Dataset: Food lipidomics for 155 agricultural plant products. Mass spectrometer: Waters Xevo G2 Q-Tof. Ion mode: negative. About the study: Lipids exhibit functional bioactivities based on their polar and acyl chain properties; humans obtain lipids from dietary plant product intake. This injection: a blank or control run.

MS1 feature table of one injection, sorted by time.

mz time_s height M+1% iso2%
110.042 583 2.3e2 - -
157.932 583 1.9e2 - -
146.969 583 4.0e2 - -
255.819 583 3.0e2 - -
257.819 583 3.4e2 - -
134.037 583 2.3e2 - -
191.859 584 2.3e2 - -
151.049 584 1.3e2 - -
158.981 584 1.6e2 - -
121.038 584 2.7e2 - -
324.711 585 2.6e2 - -
107.024 585 2.2e2 - -
288.765 585 1.3e2 - -
123.058 585 2.8e2 - -
106.043 585 2.9e2 - -
160.844 585 2.0e2 - -
322.716 585 5.7e2 - -
124.051 585 2.8e2 - -
671.460 585 2.6e2 - -
324.718 586 3.9e2 - -
148.051 586 1.9e2 - -
300.199 586 3.2e2 - -
169.879 586 2.9e2 - -
157.932 586 2.1e2 - -
231.934 586 1.7e2 - -
257.824 587 3.4e2 - -
199.801 587 2.7e2 - -
318.721 587 2.8e2 - -
199.806 587 4.1e2 - -
255.821 587 3.8e2 - -
142.885 588 3.7e2 - -
324.713 588 3.2e2 - -
137.033 588 2.0e2 - -
286.753 588 1.8e2 - -
157.050 588 1.4e2 - -
181.942 588 1.9e2 - -
160.841 588 2.7e2 - -
195.813 589 4.6e2 - -
100.934 589 2.1e2 - -
124.045 589 1.9e2 - -
197.808 589 5.5e2 - -
124.053 589 3.5e2 - -
485.293 589 1.7e2 - -
318.716 589 1.5e2 - -
322.720 590 4.4e2 - -
139.006 590 3.2e2 - -
123.059 590 3.5e2 - -
137.037 590 1.4e2 - -
430.634 590 2.6e2 - -
130.041 590 4.2e2 - -
201.956 590 3.0e2 - -
189.864 590 2.5e2 - -
162.843 590 2.3e2 - -
195.808 591 3.8e2 - -
144.054 591 1.7e2 - -
123.060 592 2.4e2 - -
182.837 592 2.4e2 - -
160.842 592 1.9e2 - -
430.626 592 1.4e2 - -
142.883 593 4.8e2 - -
288.761 593 2.0e2 - -
137.034 593 2.3e2 - -
138.018 593 2.2e2 - -
119.947 593 1.6e2 - -
162.831 593 1.5e2 - -
199.806 594 3.6e2 - -
136.053 594 1.6e2 - -
134.033 595 2.2e2 - -
146.965 595 5.6e2 - -
257.820 595 3.3e2 - -
199.810 596 3.4e2 - -
106.040 596 2.0e2 - -
219.846 596 5.0e2 - -
324.716 596 3.4e2 - -
187.945 596 2.6e2 - -
127.053 596 4.0e2 - -
221.843 596 3.8e2 - -
494.109 596 1.6e2 - -
182.837 597 2.2e2 - -
137.038 597 1.5e2 - -
318.712 597 3.4e2 - -
320.716 597 5.4e2 - -
671.467 597 1.5e2 - -
319.233 597 1.8e2 - -
430.627 597 1.3e2 - -
428.629 598 2.3e2 - -
255.821 598 2.9e2 - -
137.012 598 1.7e2 - -
204.938 598 1.3e2 - -
142.883 598 4.7e2 - -
179.858 598 1.4e2 - -
107.025 599 2.6e2 - -
199.806 599 2.1e2 - -
318.719 599 1.3e2 - -
177.862 599 1.4e2 - -
121.027 599 2.6e2 - -
319.225 600 1.3e2 - -
100.934 600 3.3e2 - -
279.861 600 2.8e2 - -
428.640 600 1.3e2 - -
430.635 600 2.2e2 - -
671.459 601 2.0e2 - -
494.104 601 1.7e2 - -
130.040 601 1.4e2 - -
357.882 601 1.4e2 - -
106.041 601 1.2e2 - -
146.963 602 5.4e2 - -
300.217 602 2.2e2 - -
136.048 602 1.9e2 - -
288.749 602 1.5e2 - -
158.974 602 5.7e2 - -
151.050 602 2.4e2 - -
157.045 602 1.7e2 - -
344.188 602 2.5e2 - -
162.895 602 1.8e2 - -
180.863 602 1.7e2 - -
199.803 603 3.2e2 - -
134.037 603 2.1e2 - -
121.043 603 1.9e2 - -
257.823 603 1.6e2 - -
318.722 603 2.9e2 - -
106.044 603 1.5e2 - -
130.045 603 1.4e2 - -
162.841 604 2.2e2 - -
123.054 604 1.5e2 - -
257.814 604 2.0e2 - -
485.277 604 1.8e2 - -
377.276 604 1.5e2 - -
195.812 605 5.0e2 - -
261.898 605 3.8e2 - -
299.205 605 5.6e2 - -
160.842 605 2.8e2 - -
130.993 605 2.1e2 - -
243.899 605 2.0e2 - -
142.883 605 5.3e2 - -
187.945 605 2.2e2 - -
464.587 606 3.2e2 - -
158.974 606 3.2e2 - -
189.860 606 2.2e2 - -
119.029 606 1.5e2 - -
697.477 607 1.2e2 - -
148.050 607 2.8e2 - -
146.971 607 2.3e2 - -
162.892 607 1.9e2 - -
100.931 607 1.9e2 - -
288.755 608 2.8e2 - -
318.722 608 2.3e2 - -
138.021 608 2.2e2 - -
669.453 608 1.5e2 - -
127.050 608 1.3e2 - -
219.847 609 5.5e2 - -
139.006 609 2.2e2 - -
121.030 609 1.5e2 - -
189.860 609 2.8e2 - -
138.018 609 1.4e2 - -
182.838 610 4.7e2 - -
671.471 610 2.5e2 - -
100.934 610 2.6e2 - -
324.712 611 5.3e2 - -
130.042 611 1.6e2 - -
119.026 611 2.6e2 - -
319.231 611 2.0e2 - -
122.037 611 1.4e2 - -
199.806 611 4.4e2 - -
243.902 611 2.4e2 - -
221.844 611 3.7e2 - -
148.050 611 2.2e2 - -
160.845 611 1.4e2 - -
162.842 612 5.0e2 - -
430.623 612 4.1e2 - -
255.821 612 3.1e2 - -
199.808 612 2.7e2 - -
119.946 612 1.6e2 - -
142.884 613 5.2e2 - -
201.962 613 1.9e2 - -
135.056 613 1.4e2 - -
146.878 614 2.2e2 - -
134.034 614 1.5e2 - -
121.042 614 2.8e2 - -
119.950 615 1.9e2 - -
182.838 615 1.8e2 - -
119.025 615 2.9e2 - -
160.842 615 2.8e2 - -
162.889 615 3.6e2 - -
158.976 616 3.4e2 - -
148.051 616 1.7e2 - -
318.719 616 2.8e2 - -
127.049 616 1.6e2 - -
219.846 617 5.5e2 - -
138.026 617 3.6e2 - -
124.051 617 2.0e2 - -
187.946 617 4.6e2 - -
671.467 617 2.8e2 - -
130.995 617 1.7e2 - -
300.205 617 1.6e2 - -
146.968 617 5.1e2 - -
142.880 617 3.4e2 - -
160.888 617 1.4e2 - -
221.847 617 2.8e2 - -
261.897 618 1.4e2 - -
322.720 618 5.1e2 - -
243.910 618 3.2e2 - -
671.480 618 1.4e2 - -
171.068 619 1.6e2 - -
119.948 619 2.8e2 - -
180.861 619 2.3e2 - -
319.232 619 2.0e2 - -
138.020 619 1.9e2 - -
160.891 619 2.6e2 - -
261.890 619 1.2e2 - -
320.717 619 5.4e2 - -
106.039 619 2.6e2 - -
297.866 619 1.5e2 - -
139.005 620 3.1e2 - -
189.860 620 1.5e2 - -
199.805 620 2.9e2 - -
156.896 620 1.9e2 - -
142.039 620 5.0e2 - -
136.049 621 3.3e2 - -
100.929 621 1.6e2 - -
124.054 621 2.9e2 - -
182.856 621 2.4e2 - -
107.024 621 2.4e2 - -
151.050 621 1.5e2 - -
158.979 621 1.9e2 - -
139.004 622 3.5e2 - -
157.932 622 1.7e2 - -
187.945 622 1.4e2 - -
162.843 622 1.4e2 - -
276.914 622 1.8e2 - -
146.882 622 3.8e2 - -
179.862 622 3.0e2 - -
231.934 622 1.9e2 - -
255.821 623 4.1e2 - -
144.882 623 4.0e2 - -
123.057 623 2.7e2 - -
212.850 623 1.5e2 - -
201.961 623 2.4e2 - -
318.721 623 2.5e2 - -
319.230 624 3.3e2 - -
324.711 625 3.7e2 - -
293.177 625 1.7e2 - -
263.889 625 1.6e2 - -
150.069 625 1.6e2 - -
221.847 625 4.2e2 - -
137.035 625 3.3e2 - -
100.934 625 2.2e2 - -
158.903 625 2.1e2 - -
199.808 625 2.4e2 - -
286.755 625 2.2e2 - -
160.842 626 3.1e2 - -
221.842 626 2.8e2 - -
231.934 626 3.2e2 - -
212.844 626 2.0e2 - -
255.828 626 1.4e2 - -
432.636 627 2.7e2 - -
120.056 627 1.6e2 - -
144.879 627 4.7e2 - -
318.723 627 2.4e2 - -
144.886 628 3.1e2 - -
106.044 628 1.5e2 - -
199.808 628 3.3e2 - -
255.825 628 2.8e2 - -
300.207 628 1.7e2 - -
136.051 628 1.5e2 - -
119.944 629 2.0e2 - -
257.824 629 1.7e2 - -
121.032 629 1.5e2 - -
430.635 629 3.5e2 - -
182.841 629 3.2e2 - -
100.933 629 3.2e2 - -
119.950 629 2.7e2 - -
124.053 629 1.5e2 - -
322.714 629 5.2e2 - -
127.054 629 1.5e2 - -
158.975 630 3.6e2 - -
148.051 630 3.0e2 - -
221.843 630 3.0e2 - -
199.807 630 3.1e2 - -
157.932 631 2.6e2 - -
324.711 631 2.5e2 - -
137.024 631 1.5e2 - -
182.834 632 2.7e2 - -
151.050 632 2.0e2 - -
286.751 632 1.5e2 - -
107.026 632 1.4e2 - -
130.038 632 1.8e2 - -
286.760 632 1.7e2 - -
119.945 632 2.4e2 - -
138.018 632 1.7e2 - -
430.631 633 1.9e2 - -
182.840 633 4.0e2 - -
324.717 634 3.0e2 - -
221.838 634 3.2e2 - -
187.941 634 3.9e2 - -
119.948 634 3.3e2 - -
134.035 634 2.0e2 - -
106.044 635 2.6e2 - -
157.934 635 3.0e2 - -
144.878 635 2.9e2 - -
150.066 635 1.7e2 - -
485.274 635 2.4e2 - -
169.877 635 2.2e2 - -
221.844 636 4.0e2 - -
144.883 637 5.5e2 - -
255.823 637 2.9e2 - -
320.714 637 5.0e2 - -
189.859 637 2.1e2 - -
257.825 638 2.9e2 - -
219.847 638 5.6e2 - -
224.900 638 1.7e2 - -
324.710 638 4.1e2 - -
138.021 639 3.5e2 - -
182.842 639 2.3e2 - -
158.893 639 1.4e2 - -
134.037 639 1.9e2 - -
221.840 640 4.2e2 - -
191.857 640 1.9e2 - -
119.949 640 2.3e2 - -
121.041 640 2.7e2 - -
255.827 640 4.5e2 - -
177.862 640 2.0e2 - -
299.864 641 2.9e2 - -
221.845 641 2.2e2 - -
319.230 641 1.7e2 - -
263.895 642 2.1e2 - -
106.039 642 1.7e2 - -
158.970 642 1.3e2 - -
199.808 642 3.4e2 - -
157.931 642 2.9e2 - -
165.023 642 2.0e2 - -
201.954 642 1.9e2 - -
261.895 642 1.6e2 - -
324.712 642 2.4e2 - -
322.714 643 5.2e2 - -
182.839 643 2.3e2 - -
318.711 643 1.6e2 - -
494.106 643 1.9e2 - -
219.847 644 4.0e2 - -
119.950 644 2.7e2 - -
485.283 644 2.6e2 - -
138.016 644 2.2e2 - -
158.980 644 2.0e2 - -
162.842 644 2.2e2 - -
124.048 644 4.2e2 - -
109.044 645 5.1e2 - -
146.964 645 4.3e2 - -
324.717 645 3.0e2 - -
123.055 645 3.8e2 - -
139.007 645 2.0e2 - -
137.023 645 1.5e2 - -
319.230 645 4.0e2 - -
286.756 645 2.4e2 - -
318.717 645 3.8e2 - -
119.946 645 2.4e2 - -
146.967 646 5.0e2 - -
204.934 646 2.1e2 - -
182.836 646 4.1e2 - -
158.974 646 3.0e2 - -
377.273 646 1.5e2 - -
199.809 646 5.0e2 - -
219.846 646 4.8e2 - -
100.936 646 4.4e2 - -
130.042 646 1.3e2 - -
139.002 647 1.6e2 - -
255.821 647 5.6e2 - -
142.887 647 3.8e2 - -
491.360 647 2.5e2 - -
162.894 647 2.2e2 - -
181.936 647 1.7e2 - -
231.933 647 2.3e2 - -
127.051 647 2.1e2 - -
138.019 647 1.4e2 - -
164.840 648 2.0e2 - -
148.055 648 1.9e2 - -
430.631 648 1.5e2 - -
124.051 648 1.6e2 - -
106.040 648 1.8e2 - -
144.881 649 5.1e2 - -
162.844 649 2.7e2 - -
136.054 649 2.2e2 - -
300.207 649 1.4e2 - -
199.808 649 2.8e2 - -
110.038 649 2.2e2 - -
130.994 649 2.0e2 - -
121.038 650 2.6e2 - -
263.889 650 1.4e2 - -
130.040 650 1.3e2 - -
146.965 650 5.5e2 - -
137.037 650 3.0e2 - -
119.952 650 2.5e2 - -
377.269 650 1.6e2 - -
318.720 650 2.7e2 - -
695.469 651 1.6e2 - -
430.636 651 1.4e2 - -
197.810 651 5.5e2 - -
136.049 651 1.4e2 - -
195.811 651 4.0e2 - -
219.843 651 3.7e2 - -
107.024 651 2.0e2 - -
